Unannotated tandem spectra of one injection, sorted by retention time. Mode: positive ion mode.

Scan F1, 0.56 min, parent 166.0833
77.025|3
78.044|4
84.960|4
91.053|9
93.068|7
102.049|6
103.053|100
104.057|20
105.069|4
107.072|7
111.091|3
120.080|97
121.083|13
130.061|3
131.047|4

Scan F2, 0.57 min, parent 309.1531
129.023|12
134.060|11
154.060|10
177.056|21
181.048|100
183.047|9
202.110|19
203.033|10
215.030|14
220.037|10
225.076|64
226.079|14
227.131|10
231.063|40
232.069|12
260.069|13
275.091|49
276.089|20

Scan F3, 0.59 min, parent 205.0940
91.053|11
115.053|28
116.059|9
117.056|16
118.063|100
119.067|10
130.064|17
132.079|22
133.081|7
142.064|23
143.071|73
144.080|53
146.059|68
147.063|17
159.088|8
160.074|8
170.060|15
178.045|9

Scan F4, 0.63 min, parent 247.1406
91.053|3
116.053|4
117.056|6
118.063|67
119.065|8
129.067|4
129.105|3
142.064|9
143.071|20
144.079|33
145.083|7
146.059|100
147.060|13
170.059|13
175.072|3
188.069|39
189.063|5
218.999|5

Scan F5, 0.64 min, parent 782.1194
144.080|100
145.083|7
161.106|15
622.029|18
623.026|3

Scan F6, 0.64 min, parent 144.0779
89.035|6
90.047|13
91.052|27
115.053|93
116.058|30
117.059|53
118.062|14
127.050|13
128.047|5
129.056|7
133.038|5
140.048|5
142.065|22
144.078|100

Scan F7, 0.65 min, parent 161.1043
91.052|7
103.054|8
104.057|4
115.052|36
116.059|7
117.063|21
118.072|9
127.053|6
128.050|8
129.057|3
142.064|8
143.072|65
144.080|100
145.063|7
145.082|10
146.062|5
155.061|9
156.073|2

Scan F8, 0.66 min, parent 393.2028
102.054|23
126.092|17
129.089|17
149.004|23
149.023|34
153.014|17
179.034|17
180.039|32
185.029|19
223.058|100
224.063|35
227.137|18
230.979|17
239.075|20
246.956|17
269.080|17
275.051|27
347.183|28

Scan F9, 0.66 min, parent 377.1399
115.958|6
133.966|4
135.104|4
159.091|5
172.087|15
198.066|4
200.085|6
216.072|19
243.088|100
244.088|13
245.105|5
246.918|4
247.929|10
333.153|5
337.184|5
355.190|5
359.132|7
377.144|14

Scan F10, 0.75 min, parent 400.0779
115.958|76
131.974|18
133.969|100
148.964|11
151.982|10
204.972|12
245.934|14
247.931|17
287.964|10
290.160|10
331.951|16
373.968|16
374.980|10
388.954|18
389.958|9
392.983|12
393.972|25
395.972|11

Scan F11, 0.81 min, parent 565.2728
107.048|25
119.048|20
123.043|14
139.038|25
145.064|11
147.041|22
171.047|10
179.032|12
191.034|13
231.065|12
232.065|11
243.066|11
255.063|17
257.041|10
258.046|10
275.057|13
287.057|19
565.280|100

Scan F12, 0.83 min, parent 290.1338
82.064|3
97.082|2
105.032|27
106.035|4
119.048|12
122.095|7
124.112|7
132.080|4
135.065|3
137.059|2
150.090|16
151.096|2
168.102|100
169.101|6
202.108|3
272.129|6

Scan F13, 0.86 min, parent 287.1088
93.066|11
105.032|22
119.048|5
150.088|22
164.983|6
168.103|100
172.086|35
173.107|15
190.099|6
198.067|11
200.080|5
216.077|11
217.114|7
243.088|35
244.086|5
244.108|9
267.113|6
287.113|13

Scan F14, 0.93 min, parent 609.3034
91.035|5
127.039|4
303.053|100

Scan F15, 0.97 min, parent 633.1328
177.008|6
201.007|8
219.017|6
243.085|5
303.051|47
304.053|11
324.026|11
325.032|14
331.102|100
332.106|10
341.004|6
377.017|21
395.033|23
419.030|12
487.073|5
503.055|8
622.029|17
631.091|6

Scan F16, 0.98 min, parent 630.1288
158.996|6
185.014|6
201.007|16
203.023|9
219.021|12
303.050|100
304.055|11
305.054|6
324.023|9
325.036|7
325.053|8
331.101|61
377.018|17
395.027|16
419.030|13
485.036|6
503.053|21
504.054|7

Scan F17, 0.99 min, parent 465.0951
123.043|4
136.079|4
303.052|100
304.048|13
340.993|4
359.012|4
377.015|8
395.026|12
418.048|4

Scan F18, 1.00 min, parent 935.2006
129.053|9
203.026|4
237.030|6
303.050|100
304.055|13
347.068|7
365.077|4
419.034|5
476.084|4
489.063|6
503.045|5
630.130|9
630.620|4
631.104|11
649.106|37
650.122|6
651.124|8
667.109|5

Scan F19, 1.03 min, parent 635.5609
201.002|6
303.050|44
304.054|9
324.023|19
325.030|25
331.100|53
332.103|14
334.060|17
377.017|26
395.031|19
487.077|8
503.056|6
622.033|55
622.999|9
623.036|7
631.101|9
633.067|8
633.145|100

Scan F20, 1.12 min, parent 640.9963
219.133|6
219.153|11
222.114|10
291.167|9
293.184|10
455.987|17
518.000|8
540.004|8
562.010|7
582.016|11
599.958|8
602.022|100
603.016|14
622.336|7
637.971|9
639.300|11
639.334|9
639.367|10

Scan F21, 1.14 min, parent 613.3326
100.074|3
133.056|3
147.066|3
199.101|3
252.123|3
303.006|6
303.050|53
304.053|11
305.053|3
613.341|100

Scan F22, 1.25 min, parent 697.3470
123.045|5
307.113|4
337.198|5
540.002|4
602.030|5
622.024|12
671.135|4
697.357|100

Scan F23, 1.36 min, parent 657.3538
201.054|77
278.863|41
317.118|40
323.098|100
339.225|41
387.009|42
487.145|43
622.015|40

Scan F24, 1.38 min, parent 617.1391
147.042|5
175.032|5
287.063|9
289.948|5
291.943|9
308.024|11
331.100|44
332.099|7
335.163|7
393.971|8
395.968|5
455.995|11
471.083|10
475.994|10
477.992|23
540.000|36
558.003|16
617.144|100

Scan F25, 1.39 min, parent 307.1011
123.967|4
133.972|4
145.109|6
158.092|5
167.058|5
185.049|5
233.110|10
261.101|100
262.102|18

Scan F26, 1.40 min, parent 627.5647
219.014|9
287.056|14
325.002|7
343.012|11
351.957|7
361.029|19
379.033|17
403.034|6
477.999|10
540.003|7
542.011|12
543.020|6
560.022|10
561.027|11
622.032|41
623.048|7
624.034|100
625.036|26

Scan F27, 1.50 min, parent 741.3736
218.103|29
622.019|100
704.143|27

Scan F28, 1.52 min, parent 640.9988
270.975|6
331.941|6
414.124|7
455.993|8
517.999|8
520.005|5
522.005|6
538.013|5
540.010|12
562.005|5
582.012|12
601.954|7
602.022|100
603.025|18
619.972|9
622.026|14
637.978|17
641.006|5

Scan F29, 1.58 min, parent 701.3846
215.142|4
445.028|4
448.064|4
602.022|5
607.618|5
622.033|11
632.936|4
644.001|15
645.003|5
701.394|100

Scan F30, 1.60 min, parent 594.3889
84.081|2
112.074|7
113.077|2
124.108|3
133.101|3
253.195|7
255.210|8
271.201|2
287.057|4
574.372|14
575.377|6
576.279|3
576.388|100
577.392|33
578.395|12
592.381|2

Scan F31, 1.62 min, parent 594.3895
112.075|12
124.110|2
253.193|3
255.211|5
574.374|4
575.370|2
576.389|100
577.392|37
578.397|6

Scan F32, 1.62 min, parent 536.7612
84.081|11
97.025|4
112.074|28
121.103|4
127.039|5
145.048|9
149.095|5
157.101|3
255.209|7
414.336|35
415.342|7
416.345|6
457.202|4
479.134|7
527.765|100
528.265|59
528.768|21
529.270|8

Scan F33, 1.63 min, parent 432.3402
112.074|27
140.107|4
161.130|4
253.196|4
255.214|4
271.198|2
273.221|4
412.326|2
414.336|100
415.338|24
416.352|4

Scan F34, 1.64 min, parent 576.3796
91.037|47
112.073|100
124.114|27
134.057|22
255.210|29
257.223|24
260.064|24
277.012|22
313.002|39
339.222|32
379.036|29
414.340|84
456.341|27

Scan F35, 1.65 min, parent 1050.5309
97.029|3
163.053|2
241.078|2
430.334|2
432.341|2
576.389|4
621.296|2
622.035|6
800.956|3
1030.540|4
1031.518|3
1032.540|100
1033.407|3
1033.545|43
1034.539|28
1035.541|6
1048.560|3

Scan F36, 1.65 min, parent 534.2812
97.028|15
112.074|49
127.038|14
140.105|9
145.048|20
147.123|9
161.132|12
167.072|11
255.208|8
414.337|69
415.335|29
456.695|9
461.737|11
479.132|15
526.754|9
527.768|100
528.257|37
528.769|21

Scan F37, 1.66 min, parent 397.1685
91.054|5
113.961|4
118.064|28
131.070|9
133.968|18
144.079|8
146.096|6
162.089|6
164.071|13
190.086|100
191.089|6
221.106|4
283.107|4
337.208|4
339.221|4
351.169|78
352.171|23
393.969|5

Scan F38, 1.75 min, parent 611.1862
153.016|8
171.029|8
177.053|18
195.025|14
255.209|23
256.212|10
263.054|10
273.221|11
285.066|8
301.067|20
303.042|10
303.084|63
304.090|36
329.073|8
435.267|13
576.388|100
577.396|19
594.396|13

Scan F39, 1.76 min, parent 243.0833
103.052|5
117.051|5
128.049|4
130.064|11
145.077|12
155.053|7
157.064|9
170.070|24
172.086|100
173.088|7
197.087|5
198.065|70
199.035|5
199.068|12
200.080|9
216.075|77
217.079|17
218.086|4

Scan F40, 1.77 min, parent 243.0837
103.053|10
116.046|4
118.062|5
130.062|8
145.075|28
155.048|5
157.061|4
170.071|41
171.070|5
172.086|100
173.091|20
190.096|4
198.065|64
199.068|9
200.082|6
216.077|69
217.080|7
243.086|43

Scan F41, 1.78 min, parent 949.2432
167.035|12
207.064|40
208.070|10
275.092|21
303.050|100
304.055|18
321.088|9
339.107|9
345.054|8
479.104|7
507.089|34
525.095|7
603.119|14
621.120|10
622.026|9
622.129|14
639.130|13
640.131|7

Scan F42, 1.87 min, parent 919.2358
97.030|5
129.055|2
145.028|3
149.020|2
167.033|12
168.038|3
177.054|51
178.058|5
189.089|2
245.081|8
246.083|3
273.079|4
291.086|22
292.088|4
303.050|100
304.052|15
309.097|4
465.100|3

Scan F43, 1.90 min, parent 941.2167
177.055|6
319.236|6
331.098|7
493.123|6
639.196|58
640.202|20
641.200|6
941.230|100

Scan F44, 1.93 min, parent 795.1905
110.069|66
155.079|14
235.121|15
263.139|100
264.146|23
283.139|15
310.138|17
311.137|16
372.163|13
415.209|15
443.194|12
464.220|12
492.223|15
655.284|15
709.937|12
711.925|19
729.937|15
731.942|13

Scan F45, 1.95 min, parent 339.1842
136.056|3
136.076|39
137.081|14
163.034|4
164.071|100
165.070|10
182.083|9
192.125|3
253.110|3
320.980|4
335.166|5

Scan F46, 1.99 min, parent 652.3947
121.061|8
161.097|8
161.128|12
165.091|8
196.131|8
255.211|72
256.213|6
273.226|7
435.274|23
545.347|17
574.373|33
575.376|15
592.383|100
593.387|48
594.386|10
634.394|18
635.405|6
652.403|44

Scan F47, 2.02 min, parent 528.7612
85.026|16
97.027|15
115.036|22
126.127|16
127.035|29
133.097|15
145.048|24
147.114|16
161.133|66
255.211|43
416.350|100
417.358|24
457.210|56
457.709|17
479.138|37
519.764|45
520.272|18
520.764|16

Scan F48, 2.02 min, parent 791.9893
110.071|42
209.107|8
263.137|100
264.141|15
310.140|17
311.137|19
350.145|11
372.168|12
415.212|7
421.188|8
492.225|10
577.270|8
577.788|8
602.017|8
615.789|7
655.288|13
711.922|9
729.940|13

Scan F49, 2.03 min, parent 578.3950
97.027|6
114.090|10
127.038|4
133.101|4
145.049|4
145.100|7
147.118|11
159.116|8
161.132|33
173.132|7
255.211|100
256.214|26
273.220|13
435.272|21
436.274|6
560.392|42
561.398|19
576.397|10

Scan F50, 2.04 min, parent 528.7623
97.027|16
109.097|16
114.089|35
124.114|21
126.127|27
145.050|32
145.099|17
147.116|29
161.134|89
255.208|57
273.221|17
398.346|18
416.351|100
417.351|30
457.208|19
457.709|23
479.129|29
520.262|19

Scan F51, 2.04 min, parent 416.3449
99.082|4
137.059|3
142.120|3
147.120|3
161.132|32
163.120|3
165.087|3
213.159|6
255.208|19
256.214|3
265.045|3
273.220|32
337.206|5
398.300|5
398.342|17
399.344|12
414.345|5
416.350|100

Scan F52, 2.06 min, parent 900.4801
85.025|26
133.059|26
145.050|76
163.058|29
166.126|25
168.038|19
177.053|33
255.210|74
256.212|21
287.052|100
305.137|20
396.334|61
414.327|41
576.385|31
622.024|33

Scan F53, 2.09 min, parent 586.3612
121.100|7
134.095|30
136.090|5
136.112|61
157.098|9
199.099|6
253.194|22
254.196|8
290.012|5
341.142|5
455.982|7
476.006|7
477.007|4
558.021|41
559.022|10
568.363|100
569.364|33
570.373|6

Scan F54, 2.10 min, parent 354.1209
183.027|4
196.096|10
209.030|8
210.036|100
211.039|15
212.034|4
221.108|53
222.112|6
247.124|8
253.079|65
254.082|12
255.075|3
279.093|24
280.096|4
354.125|26

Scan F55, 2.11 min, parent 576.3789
135.115|9
145.103|5
147.120|7
161.130|18
173.135|6
199.145|5
227.070|5
255.211|100
256.213|16
273.221|14
396.322|18
414.337|17
415.346|7
435.271|18
436.277|7
560.395|6
573.359|6
574.371|7

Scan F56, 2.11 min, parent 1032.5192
86.094|17
145.049|20
147.044|19
177.054|25
188.076|16
255.209|42
256.220|23
273.219|21
396.321|50
397.332|20
414.341|100
435.264|26
576.391|16
577.399|17
734.078|16
808.606|16
1029.554|20
1030.514|18

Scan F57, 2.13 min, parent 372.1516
148.049|41
148.086|14
176.081|100
177.085|9
247.933|3
313.941|3

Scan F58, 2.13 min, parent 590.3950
134.094|20
136.110|53
137.114|9
140.105|25
147.115|14
161.131|34
253.196|11
255.211|73
256.213|14
271.204|10
273.222|12
435.274|16
570.380|90
571.380|51
572.381|16
574.374|15
588.389|100
590.399|88

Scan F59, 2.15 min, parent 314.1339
89.037|4
91.052|8
103.053|16
108.046|3
117.033|32
118.037|3
121.063|55
122.067|5
135.043|3
145.028|78
146.033|4
149.061|18
151.071|5
177.012|4
177.054|100
178.058|8
201.090|3
229.988|3

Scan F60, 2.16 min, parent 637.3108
329.146|3
343.164|34
344.107|4
344.173|100
345.178|15
469.253|14
470.256|4
512.241|10
513.241|4
517.992|2
602.016|4

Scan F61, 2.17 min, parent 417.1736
107.048|52
108.051|5
130.064|24
131.069|3
144.081|3
146.059|17
147.063|2
188.070|100
189.074|10
200.070|4
205.097|3
234.091|17
235.095|3
236.108|2
248.108|4
294.112|32
295.116|5

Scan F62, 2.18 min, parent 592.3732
140.105|48
145.049|9
147.113|8
161.130|12
197.131|7
253.195|9
255.211|100
256.214|25
273.222|12
435.273|23
436.276|7
546.385|7
574.379|30
575.382|9
576.393|7
578.411|7
590.354|8
592.381|13

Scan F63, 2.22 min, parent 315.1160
105.067|35
107.049|50
121.064|26
123.043|36
133.063|100
134.065|15
145.063|48
149.060|45
159.082|12
161.061|24
175.072|10
177.057|19
181.086|9
203.067|8
261.084|9
264.076|10
277.084|9
279.100|11

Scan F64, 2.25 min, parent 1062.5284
127.040|39
128.106|48
145.035|27
156.100|27
163.060|29
193.055|25
253.211|26
306.111|33
325.117|36
337.108|26
396.329|74
397.319|46
414.337|100
415.337|41
576.393|70
738.439|33
1028.495|45
1046.549|27

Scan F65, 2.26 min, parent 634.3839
131.084|5
147.116|4
149.095|13
157.100|8
163.112|6
253.195|52
254.199|9
271.205|17
433.257|11
434.261|4
545.348|16
546.351|5
556.363|9
574.374|100
575.376|35
576.380|6
616.384|11
617.386|4

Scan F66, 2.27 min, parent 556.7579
131.085|14
145.048|14
147.116|9
149.095|26
157.100|16
163.111|19
253.195|32
271.205|11
412.320|14
456.198|38
456.699|18
472.342|9
479.135|10
517.746|12
518.248|16
526.755|100
527.258|54
527.756|19

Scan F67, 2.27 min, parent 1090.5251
133.050|3
145.048|11
149.095|6
163.060|8
253.195|12
271.204|8
295.106|3
325.114|5
365.280|6
383.294|6
394.308|5
412.319|7
574.369|4
634.392|4
1030.521|94
1031.526|50
1032.523|18
1090.541|100

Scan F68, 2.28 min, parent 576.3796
109.099|6
114.090|11
124.111|6
126.126|10
133.100|8
145.100|6
147.116|14
157.100|27
159.116|10
171.116|6
197.132|6
253.195|100
254.198|20
271.205|22
433.258|6
558.378|93
559.382|32
560.383|6

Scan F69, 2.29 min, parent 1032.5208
115.037|6
127.038|6
133.048|6
145.048|18
163.059|18
253.194|25
271.206|13
295.102|10
325.113|9
396.326|59
397.328|17
414.336|100
415.339|27
576.389|44
577.392|13
870.483|7
900.497|8
1014.527|6

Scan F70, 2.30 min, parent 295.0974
85.026|42
86.029|6
97.026|100
98.029|6
99.040|8
103.036|8
108.077|5
109.027|9
115.037|60
123.043|4
127.036|9
133.023|4
133.048|8
145.048|19
174.995|3
229.002|4

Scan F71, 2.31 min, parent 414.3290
109.100|10
121.100|11
126.126|14
133.100|17
145.099|11
147.117|18
157.101|41
159.116|26
161.131|10
171.117|11
175.111|18
197.132|10
253.194|100
254.198|22
271.205|81
272.208|17
396.326|97
397.328|31

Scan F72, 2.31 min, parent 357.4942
98.973|16
105.070|15
107.085|11
147.117|16
157.101|21
159.113|20
170.997|34
177.008|17
189.007|17
201.004|32
219.019|39
237.026|100
239.024|11
253.197|29
261.032|13
279.040|42
315.039|14
345.052|13

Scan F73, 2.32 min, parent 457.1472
85.027|31
97.026|41
99.043|7
109.027|14
115.038|51
127.038|58
133.048|19
145.049|100
146.053|7
157.067|6
163.061|13
185.063|5
193.049|7
223.059|9
229.051|47
241.069|25
259.081|7
295.103|6

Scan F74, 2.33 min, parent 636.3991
131.084|3
147.116|3
149.095|10
161.131|8
163.111|5
255.210|42
256.214|8
273.220|7
435.273|28
436.278|8
547.362|17
548.365|6
558.378|6
576.389|100
577.392|36
578.395|7
618.400|10
619.404|3

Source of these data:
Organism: Homo sapiens and Solanum lycopersicum mixture
Acquired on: maXis
Extract: 70/30 methanol/water, SPE Oasis HLB
Material: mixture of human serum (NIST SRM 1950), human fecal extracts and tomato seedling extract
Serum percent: 20
Title: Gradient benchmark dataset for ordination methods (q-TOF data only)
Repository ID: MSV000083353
